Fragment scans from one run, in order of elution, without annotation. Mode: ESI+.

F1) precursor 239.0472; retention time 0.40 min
strong (>30%): 179.0189 197.0277
medium (5-30%): 143.0416 155.0057 161.0515 162.0481 179.0611 198.0279

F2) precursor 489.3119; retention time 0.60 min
strong (>30%): 89.0607 133.0854 177.1111
medium (5-30%): 80.0557 87.0462 102.0684 103.0413 103.0760 131.0687 147.0989 155.0988 175.0950 178.1171 191.1295 199.1236 219.1171 221.1365 243.1483 265.1622 283.1786 309.1888 471.2762 472.2775 472.2830 473.2568 473.2964 474.2935 480.8005 481.3006 489.3132
weak (<5%): 134.0893 239.1446 252.1648 295.6919 327.1982 472.7882

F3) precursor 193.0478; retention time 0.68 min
strong (>30%): 193.0484
weak (<5%): 87.0021 97.0651 109.9324 110.0700 111.1132 113.0619 117.0446 119.0857 120.0791 123.0928 125.1413 133.0241 133.0392 133.0846 133.1048 135.0428 137.0693 148.0805 150.0926 151.1196 151.9467 171.0717 175.0916 175.1152 176.0714 177.1201 178.0220 180.0662

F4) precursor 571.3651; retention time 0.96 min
strong (>30%): 294.1844
medium (5-30%): 233.1318 295.1872
weak (<5%): 234.1342

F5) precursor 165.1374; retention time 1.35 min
strong (>30%): 124.0857 138.1275
medium (5-30%): 82.0684 83.0751 139.1346 148.0849 165.1378
weak (<5%): 83.0581 96.0747 121.0998

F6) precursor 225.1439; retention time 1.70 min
strong (>30%): 225.1456
medium (5-30%): 72.0861 100.9893 149.1294 198.1827 198.1872 209.1242
weak (<5%): 100.0825 118.0402 125.0568 135.0774 150.0219 150.9192 163.1122 165.1291 177.9783 196.1619 198.9335 207.8776 208.0868 209.1578

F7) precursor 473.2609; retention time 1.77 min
strong (>30%): 473.2674
medium (5-30%): 119.0839 171.0630 281.1398 336.2135 397.2226 413.2725 415.1950 415.2092 459.2096
weak (<5%): 120.0901 147.0713 172.0708 174.1304 232.1801 254.9609 269.1508 270.1530 278.1366 280.1396 280.1704 282.1481 294.2135 298.8930 300.2176 323.2124 339.2418 354.8424 376.9265 396.2390 398.2181 408.8811 411.9094 415.2962 457.2755 458.2216

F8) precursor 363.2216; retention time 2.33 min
strong (>30%): 301.1754 302.1793 303.1908
medium (5-30%): 243.1703 304.1938

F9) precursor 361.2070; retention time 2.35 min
strong (>30%): 301.1765
medium (5-30%): 302.1786 303.1911

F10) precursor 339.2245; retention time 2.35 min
strong (>30%): 107.0513 149.0584 167.0678 203.1776 263.2028
medium (5-30%): 95.0875 102.9444 105.0709 121.0963 122.0651 123.0411 133.1043 138.0672 147.1139 149.1308 150.0609 153.1325 163.0742 164.9376 165.1956 168.0360 168.0682 169.0993 171.1580 174.1066 175.1022 205.0841 220.9277 221.1819 230.1489 267.1422 277.9583 279.0464 296.1497 321.2246 323.1907

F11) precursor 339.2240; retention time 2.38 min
strong (>30%): 149.0581 167.0689
medium (5-30%): 81.0720 107.0506 120.9793 149.1295 151.0639 202.1635 203.1825 219.1718 248.1254 261.1811 263.2097 266.1534 279.1927 283.1642 296.1472 301.1683
weak (<5%): 121.0636 121.0811 129.0563 165.1216 170.9916 202.1117 239.1866

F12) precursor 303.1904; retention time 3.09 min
strong (>30%): 303.1922
medium (5-30%): 212.2352 243.1703
weak (<5%): 81.0727 83.0271 83.0887 87.9801 91.0544 93.0701 95.0843 105.0729 107.0854 109.1005 111.1215 113.0667 114.0596 121.1033 137.1318 141.8201 147.1145 153.9107 163.9841 167.1275 171.9389 182.8994 183.7822 193.1141 203.1797 221.1907 227.1430 232.1011 242.9549 244.0795 245.0841 274.2094 300.3515

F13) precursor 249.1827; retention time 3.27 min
strong (>30%): 193.1213 249.1837
weak (<5%): 194.1245

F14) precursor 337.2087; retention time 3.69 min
strong (>30%): 161.0955 203.1056 277.1790
medium (5-30%): 127.0417 162.0988 204.1114 207.1104 221.1158 277.2186 278.1811
weak (<5%): 259.1642 296.1508

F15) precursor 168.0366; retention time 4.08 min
strong (>30%): 151.0092 151.0920 168.0353
medium (5-30%): 89.0574 99.9633 108.0916 109.0008 123.0775 124.0851 125.0926 137.0927 150.0439 150.9340 151.0635 152.0987 162.0756

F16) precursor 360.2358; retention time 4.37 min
strong (>30%): 153.0538 171.0635 227.1251 283.1880
medium (5-30%): 125.0590 135.0425 154.0556 158.1176 163.0730 172.0624 209.1151 228.1285 284.1906 301.1387
weak (<5%): 173.0692 189.0755 218.1362 246.1318 279.1413 283.2242

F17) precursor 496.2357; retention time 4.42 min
strong (>30%): 335.1603 395.1814 496.2378
medium (5-30%): 336.1646 396.1837 435.2132
weak (<5%): 397.1890

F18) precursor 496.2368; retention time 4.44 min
strong (>30%): 335.1604 395.1827 496.2372
medium (5-30%): 336.1650 396.1847 435.2126

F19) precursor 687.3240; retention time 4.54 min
strong (>30%): 283.1681 293.1509 311.1653 629.2796 630.2819
medium (5-30%): 109.0589 147.0784 149.9880 151.0049 153.0883 175.0759 177.0489 180.0690 211.1088 212.1180 213.1354 221.1347 223.1145 225.1314 226.1287 260.1191 265.1570 266.1634 275.1650 276.1452 279.1262 283.1974 284.1737 294.1656 312.1711 329.1737 360.1832 390.2501 427.2800 630.3504 631.2770

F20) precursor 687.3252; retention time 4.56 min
strong (>30%): 283.1696 293.1530 311.1618 629.2732
medium (5-30%): 239.1049 255.1676 265.1604 275.1416 284.1791 293.1912 294.1438 295.1516 312.1612 329.1744 447.2159 448.2235 475.2222 493.2154 629.3254 630.2648
weak (<5%): 111.0818 171.0825 214.1261 266.1535 271.1272 295.2063 411.2476 509.1313

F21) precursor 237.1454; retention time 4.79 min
strong (>30%): 107.0492 149.0567
medium (5-30%): 108.0542 121.0635 163.1086 176.9413 181.0893
weak (<5%): 86.9354

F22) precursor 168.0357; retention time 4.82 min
strong (>30%): 151.0117
medium (5-30%): 84.0719 95.0856 109.0008 109.0673 121.9686 123.0834 124.0520 124.0830 125.9878 130.1244 133.0660 141.0685 141.1440 150.0635 150.1268 151.0415 151.0635 151.0953 151.1124 152.0105
weak (<5%): 126.0749

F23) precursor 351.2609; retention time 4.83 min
strong (>30%): 149.0592 181.0842
medium (5-30%): 107.0500 151.0953 237.1470 293.1646 333.2961

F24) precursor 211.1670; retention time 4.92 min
strong (>30%): 99.0442 168.9479
medium (5-30%): 81.0325 100.0448 105.0363 107.0711 111.0797 134.9644 149.0590 151.0079 152.0040 159.1132 175.1496 177.1150 177.1573 192.9982 194.1128

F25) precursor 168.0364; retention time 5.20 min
strong (>30%): 151.0099 168.0383
medium (5-30%): 89.0648 109.0007 109.0647 111.0451 123.0774 124.0885 125.0844 149.0957 150.0593 151.0931
weak (<5%): 109.0194

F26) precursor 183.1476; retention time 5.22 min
strong (>30%): 72.0836 156.1378 183.1458
medium (5-30%): 72.9411 157.1405

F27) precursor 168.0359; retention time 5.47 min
strong (>30%): 151.0119 168.0349
medium (5-30%): 89.0611 108.9988 110.0055 112.9859 123.0797 124.0887 125.0881 126.0816 134.0906 150.0732 151.0918 152.0767 165.9835
weak (<5%): 128.0219 153.0908

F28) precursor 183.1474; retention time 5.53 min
strong (>30%): 72.0834 156.1391 183.1464
medium (5-30%): 123.0834 141.9579 157.1383

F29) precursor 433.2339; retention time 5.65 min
strong (>30%): 121.0650
medium (5-30%): 93.0709 122.0677 433.2361
weak (<5%): 91.0558

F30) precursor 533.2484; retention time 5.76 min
strong (>30%): 395.1814 533.2515
medium (5-30%): 295.1673 313.1788 335.1618 396.1844 473.2303
weak (<5%): 161.0572 201.0500 237.1262 267.1710 277.1599 296.1732 336.1597 337.1804 474.2270

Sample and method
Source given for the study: eudicotyledons
Instrument: Maxis II q-TOF
Preparation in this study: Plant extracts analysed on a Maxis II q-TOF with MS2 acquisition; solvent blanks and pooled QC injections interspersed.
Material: main branch
Study: Various plant parts
Accession: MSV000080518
